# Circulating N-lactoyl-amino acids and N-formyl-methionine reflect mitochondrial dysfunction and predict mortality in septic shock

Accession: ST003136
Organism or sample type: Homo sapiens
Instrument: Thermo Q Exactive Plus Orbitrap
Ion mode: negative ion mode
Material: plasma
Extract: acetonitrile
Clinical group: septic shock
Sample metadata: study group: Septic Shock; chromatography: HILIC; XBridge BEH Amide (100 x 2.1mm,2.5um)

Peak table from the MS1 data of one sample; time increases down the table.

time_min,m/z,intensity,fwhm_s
3.31,155.046,6.4e4,16
3.31,267.066,4.1e4,11
3.31,162.012,3.4e4,15
3.31,143.046,3.3e4,8
3.31,171.052,2.9e4,7
3.33,209.033,5.6e5,8
3.33,211.049,4.9e5,10
3.33,173.057,3.9e5,10
3.33,213.046,1.5e5,10
3.33,125.900,9.9e4,9
3.33,175.072,4.8e4,10
3.33,528.264,4.4e4,12
3.35,92.035,4.3e5,116
3.35,214.997,1.8e5,17
3.35,196.986,4.6e4,11
3.35,305.091,3.1e4,7
3.35,142.998,3.0e4,12
3.35,260.918,2.9e4,22
3.37,258.921,2.3e5,32
3.37,346.092,1.0e5,9
3.37,276.932,8.7e4,40
3.37,310.116,8.5e4,10
3.37,257.925,5.4e4,29
3.37,367.055,5.1e4,9
3.39,216.993,5.8e4,18
3.39,94.030,5.0e4,22
3.41,245.078,3.4e5,9
3.41,276.055,4.8e4,10
3.41,259.921,4.0e4,26
3.41,341.065,3.6e4,10
3.41,282.052,3.4e4,10
3.43,253.019,8.1e4,18
3.43,305.099,4.7e4,7
3.43,296.100,3.0e4,14
3.43,235.049,2.9e4,7
3.43,195.010,2.8e4,5
3.45,185.022,3.6e5,11
3.45,187.019,1.3e5,11
3.45,114.031,1.0e5,10
3.45,193.013,6.9e4,9
3.45,232.925,4.7e4,24
3.47,137.036,1.9e5,11
3.47,248.023,1.9e5,11
3.47,162.042,6.8e4,12
3.47,97.005,6.3e4,10
3.47,90.010,6.3e4,51
3.49,293.055,7.0e4,10
3.51,125.900,7.7e4,5
3.51,384.082,3.2e4,10
3.53,151.040,1.9e5,29
3.53,107.050,6.5e4,29
3.53,411.108,5.1e4,10
3.53,217.062,4.5e4,20
3.55,619.289,3.1e5,5
3.55,215.015,2.5e5,9
3.55,217.012,1.0e5,8
3.55,599.321,8.6e4,5
3.55,621.304,6.3e4,5
3.55,138.988,3.2e4,19
3.57,77.016,2.6e5,8
3.57,597.305,1.1e5,6
3.57,332.077,5.3e4,10
3.57,368.145,3.5e4,5
3.57,368.102,3.3e4,12
3.57,346.098,2.9e4,6
3.59,595.289,2.5e5,5
3.59,180.053,1.5e5,9
3.59,118.059,3.6e4,28
3.59,784.337,3.3e4,10
3.59,945.510,3.1e4,15
3.59,278.055,2.9e4,7
3.62,195.976,2.4e5,28
3.62,293.066,1.3e5,9
3.64,543.297,7.9e4,5
3.64,693.336,3.8e4,16
3.64,295.063,3.6e4,8
3.64,696.663,3.2e4,11
3.64,199.970,3.0e4,25
3.66,262.620,5.6e5,6
3.66,112.986,2.9e5,8
3.66,243.135,2.3e5,6
3.66,139.985,2.3e5,10
3.66,526.248,1.7e5,5
3.66,200.951,5.7e4,30
3.66,498.990,3.9e4,16
3.66,840.003,3.9e4,27
3.66,218.941,3.7e4,22
3.66,248.064,3.6e4,5
3.66,335.102,3.1e4,6
3.68,140.976,4.8e5,30
3.68,263.628,4.1e5,6
3.68,528.264,2.7e5,6
3.68,197.958,1.5e5,41
3.68,252.088,1.3e5,7
3.68,199.954,8.4e4,34
3.68,167.035,8.0e4,14
3.68,159.103,6.3e4,20
3.68,350.088,5.6e4,5
3.68,837.340,5.5e4,11
3.70,198.954,6.8e5,31
3.70,144.970,1.6e5,27
3.70,611.380,1.2e5,9
3.70,943.512,3.9e4,11
3.70,134.013,3.7e4,6
3.70,127.943,3.6e4,30
3.72,70.946,8.6e5,27
3.72,142.973,4.7e5,28
3.72,87.973,3.6e5,31
3.72,89.970,2.6e5,33
3.72,145.062,2.4e5,5
3.72,74.940,2.2e5,28
3.72,108.030,2.1e5,11
3.72,193.979,2.1e5,24
3.72,337.168,1.6e5,6
3.72,197.973,1.4e5,22
3.72,123.949,1.3e5,24
3.72,125.946,1.2e5,26
3.72,156.067,1.1e5,16
3.72,336.160,1.0e5,9
3.72,299.080,1.0e5,5
3.72,288.778,8.9e4,16
3.72,99.926,8.9e4,26
3.72,108.920,8.6e4,30
3.72,106.923,8.3e4,34
3.72,203.050,7.7e4,7
3.72,291.210,6.6e4,12
3.72,329.483,5.9e4,24
3.72,838.671,4.8e4,17
3.72,694.667,4.3e4,20
3.72,125.001,4.3e4,7
3.72,695.998,4.3e4,15
3.72,196.843,4.0e4,16
3.72,248.979,3.7e4,21
3.72,317.225,3.1e4,9
3.72,126.056,3.1e4,12
3.74,112.999,7.2e5,12
3.74,166.018,7.1e5,6
3.74,131.035,6.7e5,10
3.74,147.066,6.3e5,6
3.74,286.115,6.0e5,7
3.74,241.119,5.5e5,9
3.74,145.051,4.9e5,9
3.74,112.986,4.5e5,9
3.74,222.077,4.3e5,5
3.74,119.045,4.0e5,14
3.74,105.019,4.0e5,11
3.74,173.082,3.8e5,10
3.74,159.066,3.4e5,10
3.74,196.028,3.0e5,5
3.74,187.098,2.8e5,10
3.74,130.051,2.8e5,16
3.74,481.244,2.6e5,5
3.74,112.015,2.6e5,16
3.74,126.031,2.0e5,19
3.74,143.035,1.7e5,11
3.74,123.048,1.3e5,14
3.74,114.056,1.2e5,11
3.74,257.176,9.5e4,5
3.74,838.006,9.3e4,15
3.74,156.030,9.2e4,12
3.74,121.044,8.4e4,10
3.74,118.023,8.1e4,16
3.74,201.113,7.9e4,9
3.74,121.033,7.7e4,10
3.74,273.146,7.4e4,10
3.74,185.082,7.2e4,20
3.74,138.020,6.7e4,31
3.74,141.031,6.2e4,22
3.74,330.481,6.2e4,17
3.74,133.061,6.0e4,16
3.74,91.031,5.3e4,7
3.74,836.009,5.2e4,33
3.74,356.983,5.1e4,19
3.74,695.333,4.6e4,17
3.74,303.233,4.4e4,17
3.74,154.026,4.0e4,12
3.74,132.030,3.9e4,19
3.76,88.004,8.0e5,14
3.76,105.053,7.7e5,5
3.76,158.082,5.4e5,6
3.76,144.030,5.2e5,5
3.76,144.067,5.1e5,9
3.76,129.036,4.8e5,5
3.76,159.030,4.6e5,4
3.76,137.987,4.2e5,4
3.76,145.014,4.1e5,14
3.76,74.025,3.9e5,19
3.76,189.004,3.8e5,7
3.76,137.024,3.3e5,20
3.76,279.233,2.8e5,19
3.76,79.957,2.6e5,5
3.76,139.017,2.5e5,5
3.76,108.063,2.4e5,4
3.76,186.114,2.4e5,6
3.76,127.015,2.2e5,20
3.76,72.993,2.1e5,30
3.76,363.049,2.0e5,5
3.76,167.046,1.7e5,5
3.76,251.021,1.5e5,7
3.76,112.040,1.5e5,17
